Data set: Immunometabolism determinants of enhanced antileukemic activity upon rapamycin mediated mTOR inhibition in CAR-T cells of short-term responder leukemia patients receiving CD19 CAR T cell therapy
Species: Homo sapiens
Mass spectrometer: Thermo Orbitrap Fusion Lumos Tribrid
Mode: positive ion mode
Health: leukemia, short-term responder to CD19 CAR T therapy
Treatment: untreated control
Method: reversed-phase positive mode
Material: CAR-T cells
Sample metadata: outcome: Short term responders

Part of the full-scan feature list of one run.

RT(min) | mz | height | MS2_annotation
0.06 | 141.9586 | 6.2e7 |
0.06 | 159.9691 | 9.4e6 |
0.06 | 139.9634 | 3.8e6 |
0.07 | 182.9852 | 1.6e7 |
0.07 | 355.0698 | 6.2e6 |
0.09 | 154.9902 | 2.3e6 |
0.33 | 158.9613 | 1.1e7 |
0.44 | 158.9613 | 1.0e7 |
0.45 | 141.9586 | 7.8e6 |
0.50 | 139.9822 | 4.8e6 |
0.61 | 158.9613 | 1.0e7 |
0.69 | 141.9586 | 7.8e6 |
0.80 | 141.9586 | 8.9e6 |
0.80 | 158.9613 | 8.4e6 |
0.88 | 113.9637 | 2.3e6 |
0.90 | 371.1011 | 2.9e7 |
0.93 | 128.0193 | 2.5e7 |
0.93 | 151.0353 | 9.4e6 |
0.93 | 105.0033 | 4.3e6 |
0.93 | 132.9982 | 3.0e6 |
0.93 | 111.0095 | 2.2e6 |
0.94 | 110.0087 | 1.8e7 |
0.94 | 129.0200 | 3.4e6 |
0.96 | 308.2182 | 4.6e6 | C13H30N3O5+
0.98 | 204.9570 | 3.7e6 |
0.99 | 272.9444 | 7.6e6 |
0.99 | 408.9195 | 5.1e6 |
0.99 | 340.9318 | 4.6e6 |
0.99 | 544.8943 | 3.8e6 |
0.99 | 680.8689 | 3.7e6 |
1.00 | 748.8563 | 4.3e6 |
1.00 | 612.8816 | 4.0e6 |
1.00 | 476.9067 | 3.9e6 |
1.00 | 657.8728 | 2.3e6 |
1.00 | 725.8600 | 2.3e6 |
1.01 | 816.8438 | 3.9e6 |
1.01 | 691.8664 | 2.4e6 |
1.03 | 884.8307 | 3.0e6 |
1.04 | 929.8222 | 3.0e6 |
1.04 | 997.8095 | 3.0e6 |
1.04 | 1065.7964 | 2.5e6 |
1.04 | 861.8347 | 2.4e6 |
1.05 | 1145.2822 | 3.9e6 |
1.05 | 1048.1241 | 3.6e6 |
1.05 | 643.3650 | 3.2e6 |
1.05 | 1065.4622 | 3.1e6 |
1.05 | 952.1501 | 2.9e6 |
1.05 | 1382.7351 | 2.8e6 |
1.05 | 1020.4723 | 2.2e6 |
1.06 | 668.8701 | 3.2e7 |
1.06 | 600.8827 | 2.6e7 |
1.06 | 1110.7868 | 1.8e7 |
1.06 | 1008.8059 | 1.8e7 |
1.06 | 812.8316 | 1.1e7 |
1.06 | 1178.7737 | 1.1e7 |
1.06 | 1144.7793 | 1.0e7 |
1.06 | 914.8124 | 9.8e6 |
1.06 | 737.3591 | 7.8e6 |
1.06 | 703.3653 | 7.7e6 |
1.06 | 1016.7932 | 7.2e6 |
1.06 | 574.8757 | 7.2e6 |
1.06 | 1246.7618 | 7.1e6 |
1.06 | 839.3398 | 6.6e6 |
1.06 | 771.3527 | 6.5e6 |
1.06 | 873.3334 | 6.5e6 |
1.06 | 907.3270 | 6.4e6 |
1.06 | 635.3781 | 6.4e6 |
1.06 | 1009.3080 | 6.1e6 |
1.06 | 1212.7660 | 5.9e6 |
1.06 | 532.8951 | 5.5e6 |
1.06 | 975.3143 | 5.4e6 |
1.06 | 601.3843 | 5.4e6 |
1.06 | 1043.3015 | 4.8e6 |
1.06 | 1280.7535 | 4.5e6 |
1.06 | 1020.1372 | 4.1e6 |
1.06 | 1070.7871 | 3.4e6 |
1.06 | 1093.4492 | 3.4e6 |
1.06 | 997.4749 | 3.3e6 |
1.06 | 1002.7994 | 3.3e6 |
1.06 | 1088.1243 | 3.1e6 |
1.06 | 1138.7730 | 3.1e6 |
1.06 | 813.3333 | 3.0e6 |
1.06 | 567.3905 | 2.9e6 |
1.06 | 1161.4358 | 2.8e6 |
1.06 | 1213.2690 | 2.6e6 |
1.06 | 1220.7551 | 2.6e6 |
1.06 | 1348.7400 | 2.6e6 |
1.06 | 957.4747 | 2.4e6 |
1.06 | 1161.7677 | 2.4e6 |
1.06 | 1051.2882 | 2.4e6 |
1.06 | 1315.2501 | 2.3e6 |
1.06 | 1156.1110 | 2.3e6 |
1.07 | 430.9138 | 1.4e8 |
1.07 | 702.8636 | 1.1e8 |
1.07 | 634.8762 | 1.0e8 |
1.07 | 566.8886 | 9.6e7 |
1.07 | 770.8508 | 9.2e7 |
1.07 | 498.9013 | 8.4e7 |
1.07 | 838.8380 | 8.3e7 |
1.07 | 906.8252 | 5.6e7 |
1.07 | 974.8124 | 3.7e7 |
1.07 | 736.8575 | 2.9e7 |
1.07 | 804.8447 | 2.5e7 |
1.07 | 1042.7998 | 2.4e7 |
1.07 | 872.8317 | 2.1e7 |
1.07 | 940.8187 | 1.8e7 |
1.07 | 676.8568 | 1.6e7 |
1.07 | 710.8505 | 1.4e7 |
1.07 | 642.8632 | 1.4e7 |
1.07 | 744.8447 | 1.4e7 |
1.07 | 718.8375 | 1.3e7 |
1.07 | 1076.7927 | 1.3e7 |
1.07 | 650.8502 | 1.2e7 |
1.07 | 786.8247 | 1.2e7 |
1.07 | 778.8380 | 1.2e7 |
1.07 | 880.8189 | 1.1e7 |
1.07 | 846.8250 | 1.1e7 |
1.07 | 854.8118 | 1.1e7 |
1.07 | 608.8699 | 1.0e7 |
1.07 | 948.8062 | 9.1e6 |
1.07 | 982.7995 | 8.9e6 |
1.07 | 805.3464 | 7.4e6 |
1.07 | 922.7992 | 7.1e6 |
1.07 | 669.3719 | 6.8e6 |
1.07 | 941.3207 | 6.0e6 |
1.07 | 1050.7866 | 6.0e6 |
1.07 | 990.7866 | 6.0e6 |
1.07 | 1084.7804 | 5.4e6 |
1.07 | 1314.7480 | 5.1e6 |
1.07 | 1118.7732 | 5.1e6 |
1.07 | 1077.2950 | 4.9e6 |
1.07 | 1152.7678 | 4.8e6 |
1.07 | 1111.2886 | 4.2e6 |
1.07 | 677.3586 | 4.0e6 |
1.07 | 1186.7610 | 4.0e6 |
1.07 | 684.8439 | 3.7e6 |
1.07 | 1058.7742 | 3.6e6 |
1.07 | 1179.2751 | 3.5e6 |
1.07 | 1025.4614 | 3.5e6 |
1.07 | 711.3522 | 3.4e6 |
1.07 | 745.3464 | 3.4e6 |
1.07 | 881.3202 | 3.4e6 |
1.07 | 779.3398 | 3.3e6 |
1.07 | 820.8189 | 3.2e6 |
1.07 | 752.8313 | 3.2e6 |
1.07 | 1017.2944 | 3.0e6 |
1.07 | 1254.7485 | 3.0e6 |
1.07 | 847.3267 | 2.9e6 |
1.07 | 888.8057 | 2.8e6 |
1.07 | 956.7928 | 2.7e6 |
1.07 | 1126.7613 | 2.7e6 |
1.07 | 980.1370 | 2.7e6 |
1.07 | 1093.7806 | 2.6e6 |
1.07 | 929.4877 | 2.5e6 |
1.07 | 1356.7289 | 2.5e6 |
1.07 | 1322.7341 | 2.3e6 |
1.08 | 226.9517 | 3.4e8 |
1.08 | 362.9264 | 1.0e8 |
1.08 | 158.9640 | 5.7e7 |
1.08 | 294.9392 | 3.7e7 |
1.08 | 242.9255 | 3.3e7 |
1.08 | 446.8878 | 1.9e7 |
1.08 | 378.9003 | 1.5e7 |
1.08 | 582.8628 | 1.1e7 |
1.08 | 514.8750 | 1.1e7 |
1.08 | 310.9132 | 7.7e6 |
1.08 | 393.0833 | 6.4e6 |
1.08 | 197.1009 | 3.5e6 |
1.08 | 174.9381 | 3.3e6 |
1.08 | 616.8565 | 3.2e6 |
1.08 | 244.9236 | 2.8e6 |
1.08 | 609.3711 | 2.4e6 |
1.09 | 594.8366 | 1.6e7 |
1.09 | 730.8112 | 1.5e7 |
1.09 | 662.8237 | 1.4e7 |
1.09 | 512.8752 | 1.4e7 |
1.09 | 504.8672 | 1.3e7 |
1.09 | 546.8691 | 1.3e7 |
1.09 | 580.8627 | 1.2e7 |
1.09 | 526.8491 | 1.2e7 |
1.09 | 798.7982 | 1.1e7 |
1.09 | 478.8816 | 1.1e7 |
1.09 | 572.8547 | 7.7e6 |
1.09 | 866.7853 | 7.4e6 |
1.09 | 458.8618 | 6.2e6 |
1.09 | 629.8617 | 6.1e6 |
1.09 | 697.8494 | 5.7e6 |
1.09 | 554.8559 | 5.6e6 |
1.09 | 390.8742 | 4.7e6 |
1.09 | 765.8371 | 4.7e6 |
1.09 | 622.8433 | 3.6e6 |
1.09 | 833.8243 | 3.0e6 |
1.09 | 1003.7918 | 2.5e6 |
1.10 | 624.8472 | 2.3e7 |
1.10 | 692.8345 | 2.2e7 |
1.10 | 300.9051 | 1.8e7 |
1.10 | 760.8218 | 1.7e7 |
1.10 | 322.8868 | 1.5e7 |
1.10 | 436.8797 | 1.5e7 |
1.10 | 828.8093 | 1.4e7 |
